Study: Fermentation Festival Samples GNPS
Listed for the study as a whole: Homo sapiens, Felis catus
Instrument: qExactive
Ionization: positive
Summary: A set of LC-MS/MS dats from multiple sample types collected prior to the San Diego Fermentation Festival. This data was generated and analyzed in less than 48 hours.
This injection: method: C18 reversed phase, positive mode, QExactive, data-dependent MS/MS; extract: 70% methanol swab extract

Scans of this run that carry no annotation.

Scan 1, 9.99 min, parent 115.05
  115.0504 = 10000
  103.0787 = 703

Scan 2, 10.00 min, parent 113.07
  113.1074 = 10000
  113.0713 = 7964
  113.0903 = 7944
  113.0837 = 1305

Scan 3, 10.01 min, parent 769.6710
  229.0011 = 10000
  214.9855 = 4238
  213.0061 = 2844
  247.0116 = 2255
  232.9959 = 1616
  197.0116 = 1416
  769.6724 = 1357
  198.9908 = 993
  230.9803 = 889
  248.9917 = 710
  267.0891 = 621
  435.2768 = 423
  283.0841 = 387
  281.1052 = 354

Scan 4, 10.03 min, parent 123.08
  123.0794 = 10000
  103.9860 = 244
  108.1122 = 208

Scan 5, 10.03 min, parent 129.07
  112.0953 = 10000
  111.0919 = 1130
  111.0807 = 780
  101.0711 = 279
  129.0669 = 202

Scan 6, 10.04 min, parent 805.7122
  770.6740 = 10000
  229.0012 = 8882
  230.0007 = 3511
  214.9852 = 2920
  213.0064 = 2384
  247.0119 = 1842
  215.9856 = 1442
  197.0113 = 1323
  198.9906 = 1120
  283.0840 = 651
  214.0063 = 609
  232.9962 = 581
  229.0221 = 526
  436.2802 = 423

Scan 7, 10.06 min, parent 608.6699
  282.3150 = 10000
  520.5810 = 4221
  538.5909 = 1168
  268.2997 = 411
  454.4970 = 213
  296.3307 = 196
  310.3101 = 184
  510.5584 = 141
  492.5478 = 141
  270.3162 = 122
  522.5972 = 122
  608.6689 = 109

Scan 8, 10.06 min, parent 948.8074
  229.0012 = 10000
  769.6733 = 8013
  601.4851 = 6436
  213.0065 = 3127
  214.9854 = 2993
  281.1045 = 2007
  325.0771 = 1980
  254.9629 = 1976
  247.0117 = 1926
  197.0114 = 1652
  254.9987 = 1558
  240.9825 = 1509
  267.0896 = 1459
  232.9960 = 1356

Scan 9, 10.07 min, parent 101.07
  101.0713 = 10000
  101.0349 = 5728
  101.1077 = 2607
  101.0792 = 1494

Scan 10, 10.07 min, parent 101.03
  101.0713 = 10000
  101.0349 = 5957
  101.1077 = 2917

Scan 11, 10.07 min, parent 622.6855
  282.3149 = 10000
  254.2837 = 9448
  492.5497 = 7896
  510.5599 = 2878
  494.5645 = 2308
  296.3306 = 1080
  268.2993 = 673
  464.5180 = 670
  240.2684 = 485
  520.5803 = 417
  310.3097 = 401
  534.5964 = 315
  468.5153 = 290
  622.6827 = 268

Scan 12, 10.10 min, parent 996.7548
  601.4854 = 10000
  229.0011 = 9106
  325.0764 = 6758
  433.2978 = 6152
  147.1198 = 5586
  209.0480 = 5273
  281.1045 = 5005
  339.0915 = 4768
  293.1412 = 4570
  409.1716 = 3748
  213.0066 = 3347
  267.0895 = 2825
  214.9854 = 2725
  254.9985 = 2703

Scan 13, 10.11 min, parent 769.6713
  229.0011 = 10000
  214.9855 = 3872
  213.0062 = 3257
  247.0116 = 2605
  232.9959 = 1870
  197.0113 = 1814
  769.6738 = 1342
  198.9906 = 1113
  230.9807 = 758
  248.9908 = 747
  267.0895 = 495
  281.1045 = 465
  435.2760 = 452
  283.0845 = 380

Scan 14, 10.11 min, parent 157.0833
  115.9642 = 10000
  157.0840 = 8003
  133.9746 = 1774
  111.0747 = 450
  121.1011 = 403
  111.0921 = 276

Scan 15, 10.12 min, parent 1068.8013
  601.4869 = 10000
  229.0012 = 9863
  433.2970 = 9331
  325.0752 = 4902
  409.1694 = 3740
  339.0936 = 3625
  147.1201 = 3496
  281.1045 = 3423
  267.0896 = 3210
  247.0117 = 2542
  254.9986 = 2477
  297.1000 = 2389
  254.9612 = 2200
  213.0061 = 2014

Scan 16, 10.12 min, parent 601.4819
  229.0011 = 10000
  214.9854 = 3657
  213.0061 = 3228
  247.0120 = 2377
  232.9966 = 1714
  197.0112 = 1698
  198.9907 = 1104
  299.0790 = 987
  267.0895 = 956
  248.9911 = 760
  230.9802 = 715
  283.0850 = 688
  281.1056 = 654
  297.0996 = 302

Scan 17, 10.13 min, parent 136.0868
  136.0867 = 10000
  109.0762 = 2907
  119.0604 = 853
  109.0107 = 148
  107.0603 = 145
  121.0881 = 96
  114.0091 = 85
  121.0640 = 73

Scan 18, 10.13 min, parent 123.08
  123.0917 = 10000
  123.0795 = 9482
  123.0664 = 2008
  123.1166 = 864

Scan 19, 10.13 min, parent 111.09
  111.0919 = 10000
  110.0717 = 386
  111.0677 = 227
  111.0552 = 130
  111.0444 = 55

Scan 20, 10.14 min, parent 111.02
  111.0918 = 10000
  110.0715 = 455
  111.0677 = 239
  111.0562 = 123
  111.0444 = 51

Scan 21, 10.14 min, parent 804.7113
  229.0011 = 10000
  769.6726 = 8257
  214.9854 = 3052
  213.0063 = 2737
  247.0118 = 2433
  232.9960 = 1436
  197.0112 = 1429
  281.1046 = 1235
  267.0890 = 1043
  435.2776 = 980
  198.9907 = 918
  248.9904 = 638
  297.1003 = 570
  230.9811 = 543

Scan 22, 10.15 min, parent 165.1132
  165.1134 = 10000
  124.0870 = 4688
  148.0867 = 3145
  122.0714 = 1614
  123.0918 = 1159
  111.0918 = 1157
  125.0947 = 1149
  123.0668 = 917
  138.1027 = 861
  107.0607 = 842
  111.0792 = 501
  110.0717 = 367
  109.0762 = 342
  136.0867 = 239

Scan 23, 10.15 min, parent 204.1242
  204.1237 = 10000
  163.0979 = 5728
  187.0975 = 3008
  122.0712 = 2025
  177.1128 = 1038
  164.1059 = 996
  162.1016 = 721
  146.0711 = 708
  116.9520 = 668
  149.0809 = 651
  161.0828 = 630
  124.0871 = 595
  147.0787 = 585
  178.0286 = 535

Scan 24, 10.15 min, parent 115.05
  115.0949 = 10000
  115.0501 = 5127
  115.0870 = 2299
  115.0757 = 1630
  115.1228 = 1526

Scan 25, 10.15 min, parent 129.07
  112.0952 = 10000
  111.0917 = 1171
  111.0807 = 739
  101.0709 = 246

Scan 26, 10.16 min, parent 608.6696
  282.3150 = 10000
  520.5809 = 4490
  538.5911 = 1014
  268.2997 = 433
  454.4976 = 265
  296.3304 = 219
  492.5508 = 218
  510.5603 = 180
  522.5978 = 166
  270.3146 = 147
  608.6627 = 135
  310.3465 = 123

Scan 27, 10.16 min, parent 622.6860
  282.3150 = 10000
  254.2837 = 8940
  492.5494 = 7417
  510.5603 = 2571
  494.5652 = 2233
  296.3303 = 1212
  268.2990 = 862
  464.5180 = 553
  240.2689 = 442
  520.5795 = 366
  310.3463 = 287
  534.5959 = 278
  566.6235 = 269
  468.5117 = 246

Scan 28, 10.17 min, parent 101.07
  101.0713 = 10000
  101.0348 = 6055
  101.1076 = 2292

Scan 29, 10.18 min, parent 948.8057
  229.0012 = 10000
  769.6728 = 7456
  601.4852 = 6382
  214.9858 = 2859
  247.0112 = 2581
  213.0065 = 2429
  281.1046 = 2354
  325.0768 = 2152
  254.9622 = 2129
  240.9830 = 1583
  254.9985 = 1549
  197.0112 = 1482
  283.0840 = 1404
  267.0895 = 1388

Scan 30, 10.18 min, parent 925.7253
  254.9983 = 10000
  268.9780 = 8184
  339.0927 = 7314
  270.9931 = 5557
  254.9626 = 5278
  507.2786 = 2147
  341.1087 = 2119
  256.9779 = 1576
  257.0138 = 1569
  423.1829 = 914
  229.0016 = 895
  273.0091 = 775
  593.3901 = 713
  355.0835 = 708

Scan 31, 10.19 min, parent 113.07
  113.0712 = 10000
  101.0037 = 316

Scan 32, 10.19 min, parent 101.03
  101.0713 = 10000
  101.0348 = 6948
  101.1077 = 2822
  101.0793 = 1702

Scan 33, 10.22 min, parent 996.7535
  229.0009 = 10000
  601.4848 = 7422
  433.2981 = 6694
  325.0775 = 5532
  409.1725 = 4290
  147.1196 = 4131
  293.1405 = 4021
  281.1046 = 3962
  209.0477 = 3547
  267.0886 = 3311
  379.2480 = 3015
  254.9612 = 2913
  339.0930 = 2913
  297.0999 = 2491

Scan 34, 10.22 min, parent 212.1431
  212.1430 = 10000
  181.1012 = 2252
  120.0809 = 2140
  173.1368 = 425

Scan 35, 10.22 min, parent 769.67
  229.0011 = 10000
  214.9854 = 4119
  213.0061 = 3032
  247.0115 = 2546
  232.9959 = 1776
  197.0113 = 1510
  769.6715 = 1196
  198.9906 = 1052
  230.9806 = 839
  248.9908 = 616
  267.0897 = 529
  281.1040 = 414
  435.2752 = 386
  283.0842 = 337

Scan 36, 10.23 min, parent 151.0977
  151.0977 = 10000
  111.0793 = 7085
  110.0715 = 4485
  124.0870 = 1501
  134.0711 = 934
  109.0762 = 812
  107.0859 = 468
  133.1012 = 230
  105.0700 = 100
  107.0606 = 84
  123.1170 = 78

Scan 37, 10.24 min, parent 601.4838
  229.0011 = 10000
  213.0060 = 3184
  214.9858 = 3142
  247.0111 = 2260
  232.9959 = 1431
  197.0117 = 1191
  283.0860 = 1190
  297.0996 = 808
  267.0899 = 799
  230.9804 = 771
  281.1051 = 716
  198.9908 = 713
  601.4841 = 712
  248.9899 = 312

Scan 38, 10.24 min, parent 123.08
  123.0795 = 10000
  106.0657 = 322

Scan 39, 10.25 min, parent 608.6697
  282.3151 = 10000
  520.5809 = 4045
  538.5912 = 1036
  268.2993 = 389
  454.4970 = 251
  492.5485 = 191
  510.5556 = 165
  522.5940 = 160
  296.3314 = 140
  608.6669 = 132
  270.3154 = 125
  564.6423 = 113

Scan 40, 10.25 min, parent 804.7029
  229.0009 = 10000
  769.6729 = 8960
  214.9854 = 2832
  247.0117 = 2588
  213.0059 = 2573
  197.0115 = 1790
  435.2754 = 1220
  267.0889 = 1068
  232.9956 = 933
  198.9904 = 837
  281.1049 = 775
  248.9910 = 727
  449.2926 = 722
  297.1000 = 710

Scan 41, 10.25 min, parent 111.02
  111.0918 = 10000
  110.0716 = 483
  111.0677 = 214
  111.0556 = 145

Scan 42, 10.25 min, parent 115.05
  115.0949 = 10000
  115.0503 = 5742
  115.0870 = 2915
  115.1230 = 1835
  115.0753 = 1572

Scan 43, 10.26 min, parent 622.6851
  282.3150 = 10000
  254.2838 = 9321
  492.5495 = 8623
  510.5601 = 2759
  494.5649 = 2229
  296.3309 = 1295
  268.2980 = 709
  464.5158 = 620
  520.5765 = 457
  240.2689 = 437
  534.5975 = 406
  468.5128 = 361
  310.3470 = 280
  622.6782 = 151

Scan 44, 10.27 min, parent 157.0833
  157.0838 = 10000
  115.9642 = 9385
  133.9746 = 1846
  139.1116 = 1081
  111.0745 = 436
  111.1340 = 262

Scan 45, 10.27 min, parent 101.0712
  101.0713 = 10000
  101.0349 = 5952
  101.1078 = 2417
  101.0792 = 1342

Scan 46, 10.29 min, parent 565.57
  282.2787 = 10000
  310.3099 = 9492
  281.2946 = 2233
  309.3257 = 2107
  299.3054 = 1147
  327.3371 = 1094

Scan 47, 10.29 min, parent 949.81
  229.0011 = 10000
  770.6742 = 8770
  602.4879 = 5557
  214.9856 = 3484
  601.4868 = 3088
  213.0058 = 2969
  230.0014 = 2905
  254.9619 = 2238
  247.0125 = 2229
  197.0118 = 1865
  147.1199 = 1848
  325.0764 = 1642
  254.9990 = 1589
  769.6724 = 1465

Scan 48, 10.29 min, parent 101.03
  101.0713 = 10000
  101.0348 = 6021
  101.1076 = 2937
  101.0791 = 1431

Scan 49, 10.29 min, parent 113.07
  113.0712 = 10000
  102.0152 = 302

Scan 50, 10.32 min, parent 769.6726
  229.0011 = 10000
  214.9854 = 4124
  213.0063 = 3008
  247.0116 = 2245
  232.9961 = 1827
  197.0113 = 1638
  769.6714 = 1298
  198.9905 = 1181
  248.9909 = 815
  230.9808 = 804
  267.0894 = 640
  435.2781 = 457
  281.1051 = 437
  210.9901 = 356

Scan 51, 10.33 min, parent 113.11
  113.1074 = 10000
  113.0904 = 8652
  113.0712 = 7959
  113.0836 = 1500
  113.0599 = 1160

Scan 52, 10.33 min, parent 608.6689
  282.3150 = 10000
  520.5806 = 4043
  538.5917 = 1088
  268.2989 = 454
  454.4994 = 272
  296.3287 = 228
  492.5508 = 224
  510.5584 = 224
  522.5947 = 179
  270.3156 = 146
  608.6656 = 131
  310.3465 = 128
  286.3096 = 102

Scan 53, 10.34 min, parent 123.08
  123.0794 = 10000
  100.9640 = 360

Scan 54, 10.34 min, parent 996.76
  229.0011 = 10000
  601.4846 = 9111
  433.2978 = 5469
  325.0768 = 5156
  147.1199 = 4910
  293.1416 = 4312
  209.0480 = 3569
  281.1040 = 3540
  409.1696 = 3484
  214.9852 = 3376
  339.0923 = 3184
  267.0903 = 3062
  254.9986 = 2776
  247.0120 = 2388

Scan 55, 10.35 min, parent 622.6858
  282.3149 = 10000
  254.2838 = 9238
  492.5498 = 8369
  510.5597 = 2725
  494.5660 = 2228
  296.3311 = 1133
  268.2994 = 840
  464.5182 = 640
  520.5790 = 413
  468.5118 = 372
  534.5961 = 370
  622.6826 = 353
  240.2682 = 330
  578.6605 = 305

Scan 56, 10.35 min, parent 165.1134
  165.1134 = 10000
  124.0869 = 5371
  148.0866 = 3035
  122.0714 = 1782
  123.0917 = 1339
  123.0666 = 1238
  111.0919 = 1194
  107.0607 = 1000
  125.0945 = 890
  138.1025 = 772
  137.0959 = 580
  111.0792 = 521
  119.0860 = 444
  109.0762 = 404

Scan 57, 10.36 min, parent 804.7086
  229.0011 = 10000
  769.6729 = 8525
  214.9854 = 3555
  213.0064 = 2639
  247.0115 = 1865
  197.0117 = 1696
  232.9959 = 1429
  198.9913 = 1317
  435.2752 = 1241
  281.1035 = 1060
  267.0897 = 923
  230.9805 = 826
  283.0839 = 729
  248.9911 = 663

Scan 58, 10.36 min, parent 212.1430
  212.1431 = 10000
  181.1010 = 2854
  120.0810 = 2803
  197.1320 = 847
  170.1911 = 420
  182.9439 = 388

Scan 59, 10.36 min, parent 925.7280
  254.9985 = 10000
  268.9775 = 7861
  339.0928 = 7622
  270.9936 = 5703
  254.9630 = 3997
  341.1082 = 2386
  256.9781 = 2239
  289.0048 = 1725
  273.0082 = 1641
  274.9890 = 1473
  272.9725 = 1311
  229.0009 = 1279
  355.0882 = 1274
  507.2820 = 1129

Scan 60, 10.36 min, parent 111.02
  111.0919 = 10000
  110.0715 = 432
  111.0678 = 294
  111.0553 = 140
  111.0443 = 83

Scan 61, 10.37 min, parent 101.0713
  101.0712 = 10000
  101.0348 = 7168
  101.1077 = 2439
  101.0792 = 2034

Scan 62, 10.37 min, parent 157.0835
  157.0837 = 10000
  115.9643 = 8462
  133.9745 = 1609
  139.1115 = 486
  139.0754 = 432
  111.0916 = 400
  136.9120 = 307

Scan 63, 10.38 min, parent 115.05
  115.0947 = 10000
  115.0501 = 3677
  115.0872 = 2117
  115.1233 = 1650
  115.0757 = 1431

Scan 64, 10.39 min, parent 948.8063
  229.0011 = 10000
  769.6739 = 7231
  601.4855 = 6089
  213.0062 = 2883
  214.9857 = 2866
  325.0766 = 2534
  254.9626 = 2183
  247.0112 = 2104
  267.0889 = 1956
  281.1052 = 1902
  254.9982 = 1875
  197.0115 = 1792
  435.2766 = 1764
  240.9832 = 1603

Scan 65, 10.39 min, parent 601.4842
  229.0011 = 10000
  214.9854 = 3604
  213.0063 = 2803
  247.0116 = 2124
  232.9955 = 1689
  197.0117 = 1321
  230.9801 = 956
  267.0897 = 949
  283.0844 = 872
  281.1047 = 800
  601.4852 = 795
  198.9901 = 773
  248.9908 = 616
  299.0778 = 595

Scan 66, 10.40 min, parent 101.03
  101.0713 = 10000
  101.0349 = 6128
  101.1076 = 3057
  101.0793 = 1644

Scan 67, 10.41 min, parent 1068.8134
  433.2984 = 10000
  229.0012 = 8604
  601.4850 = 7603
  325.0768 = 5161
  281.1048 = 4590
  147.1195 = 3525
  339.0930 = 3066
  409.1709 = 2783
  247.0114 = 2683
  213.0061 = 2195
  254.9996 = 2188
  297.0999 = 1970
  327.0938 = 1899
  214.9858 = 1248

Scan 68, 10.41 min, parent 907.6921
  229.0009 = 10000
  601.4853 = 4592
  433.2973 = 3560
  214.9862 = 3467
  213.0060 = 3430
  281.1053 = 2683
  267.0891 = 2419
  247.0114 = 2378
  297.0991 = 1770
  197.0113 = 1754
  283.0837 = 969
  325.0776 = 966
  232.9949 = 911
  239.1127 = 875

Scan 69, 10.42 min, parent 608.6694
  282.3151 = 10000
  520.5809 = 4309
  538.5906 = 1127
  268.2991 = 478
  454.4959 = 282
  296.3315 = 245
  492.5468 = 224
  522.5972 = 153
  608.6716 = 143
  510.5598 = 125
  310.3468 = 107

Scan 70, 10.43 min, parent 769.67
  229.0011 = 10000
  214.9854 = 4148
  213.0061 = 2861
  247.0115 = 2400
  232.9961 = 1719
  197.0113 = 1605
  769.6727 = 1492
  198.9904 = 963
  230.9805 = 843
  248.9906 = 726
  267.0894 = 510
  435.2768 = 442
  281.1041 = 399
  283.0852 = 311

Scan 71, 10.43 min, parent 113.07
  113.1074 = 10000
  113.0903 = 8833
  113.0712 = 6802
  113.0597 = 1311

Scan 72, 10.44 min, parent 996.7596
  229.0011 = 10000
  601.4852 = 7983
  433.2970 = 6758
  325.0767 = 5625
  147.1198 = 4834
  409.1685 = 4519
  209.0476 = 3855
  293.1410 = 3809
  281.1049 = 3423
  339.0930 = 3250
  214.9846 = 3191
  254.9626 = 3123
  254.9981 = 2854
  247.0115 = 2607

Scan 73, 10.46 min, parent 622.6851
  282.3148 = 10000
  254.2836 = 8789
  492.5493 = 7388
  510.5594 = 2722
  494.5650 = 2067
  296.3302 = 1334
  268.2994 = 605
  240.2681 = 508
  464.5169 = 502
  520.5816 = 433
  468.5112 = 429
  534.5963 = 372
  578.6610 = 256
  310.3451 = 133

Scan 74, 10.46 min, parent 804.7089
  229.0010 = 10000
  769.6732 = 7563
  214.9852 = 3474
  213.0061 = 2839
  247.0121 = 2402
  197.0113 = 1580
  435.2767 = 1263
  232.9958 = 1161
  198.9910 = 859
  267.0891 = 829
  281.1057 = 826
  283.0835 = 645
  230.9805 = 642
  297.1006 = 543

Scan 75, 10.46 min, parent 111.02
  111.0919 = 10000
  110.0716 = 524
  111.0678 = 218
  111.0555 = 168

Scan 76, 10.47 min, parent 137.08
  137.0818 = 10000
  110.0715 = 2629
  109.0648 = 274
  120.0550 = 202

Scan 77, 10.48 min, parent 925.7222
  254.9984 = 10000
  268.9776 = 8237
  339.0922 = 6699
  270.9939 = 4819
  254.9626 = 4106
  341.1074 = 2191
  257.0145 = 1764
  289.0043 = 1542
  602.4860 = 1376
  274.9890 = 1315
  355.0879 = 1274
  256.9775 = 779
  507.2822 = 736
  229.0010 = 723

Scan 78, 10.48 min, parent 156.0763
  110.0715 = 10000
  139.0738 = 2277
  114.0665 = 1299
  111.0923 = 163

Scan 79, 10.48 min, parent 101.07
  101.0713 = 10000
  101.0349 = 6636
  101.1076 = 2959
  101.0792 = 1458

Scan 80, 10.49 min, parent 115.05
  115.0501 = 10000
  107.2634 = 807

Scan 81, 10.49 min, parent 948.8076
  229.0011 = 10000
  769.6734 = 8237
  601.4852 = 7529
  214.9854 = 3010
  213.0064 = 2854
  247.0120 = 2793
  254.9623 = 2666
  254.9986 = 2341
  281.1053 = 2255
  325.0767 = 2205
  197.0112 = 1908
  267.0901 = 1893
  240.9837 = 1700
  268.9785 = 1476

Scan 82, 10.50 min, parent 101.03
  101.0713 = 10000
  101.0348 = 6753
  101.1076 = 2444

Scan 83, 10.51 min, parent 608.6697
  282.3150 = 10000
  520.5807 = 4333
  538.5916 = 1242
  268.2993 = 439
  454.4991 = 231
  492.5512 = 228
  296.3320 = 212
  522.5975 = 189
  510.5563 = 170
  270.3151 = 165
  608.6663 = 146
  310.3466 = 139

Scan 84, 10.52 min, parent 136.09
  136.0868 = 10000
  109.0763 = 3280
  119.0604 = 482
  109.0111 = 229
  121.0887 = 167

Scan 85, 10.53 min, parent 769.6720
  229.0011 = 10000
  214.9855 = 3970
  213.0062 = 2961
  247.0118 = 2418
  197.0114 = 1687
  232.9961 = 1614
  769.6730 = 1318
  198.9907 = 1147
  230.9805 = 836
  248.9906 = 746
  267.0894 = 517
  435.2754 = 451
  283.0839 = 366
  281.1048 = 355

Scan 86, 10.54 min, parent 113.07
  113.0712 = 10000
  100.8808 = 254
  105.0894 = 244

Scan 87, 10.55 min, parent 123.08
  123.0794 = 10000
  123.0918 = 6504
  123.0664 = 1321
  123.1168 = 261

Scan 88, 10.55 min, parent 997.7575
  229.0012 = 10000
  433.2971 = 5659
  602.4855 = 5493
  147.1197 = 5425
  325.0767 = 4585
  601.4881 = 4299
  409.1706 = 3708
  434.2998 = 3584
  281.1046 = 3425
  209.0475 = 3250
  214.9856 = 2908
  254.9992 = 2903
  293.1411 = 2903
  254.9635 = 2859

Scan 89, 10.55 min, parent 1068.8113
  433.2975 = 10000
  229.0013 = 8164
  601.4847 = 7920
  325.0758 = 4634
  281.1051 = 4072
  147.1198 = 4001
  409.1698 = 3174
  214.9858 = 2426
  283.0847 = 2366
  247.0116 = 2341
  213.0061 = 2123
  339.0941 = 2111
  254.9985 = 1923
  267.0903 = 1913

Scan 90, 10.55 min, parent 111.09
  111.0919 = 10000
  110.0715 = 381
  111.0676 = 260
  111.0553 = 117

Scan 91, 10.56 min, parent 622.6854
  282.3151 = 10000
  254.2838 = 8687
  492.5497 = 7949
  510.5605 = 3298
  494.5651 = 2366
  296.3309 = 1227
  268.2993 = 771
  464.5159 = 598
  240.2679 = 512
  520.5835 = 369
  468.5142 = 329
  534.5961 = 328
  622.6839 = 298
  286.3102 = 240
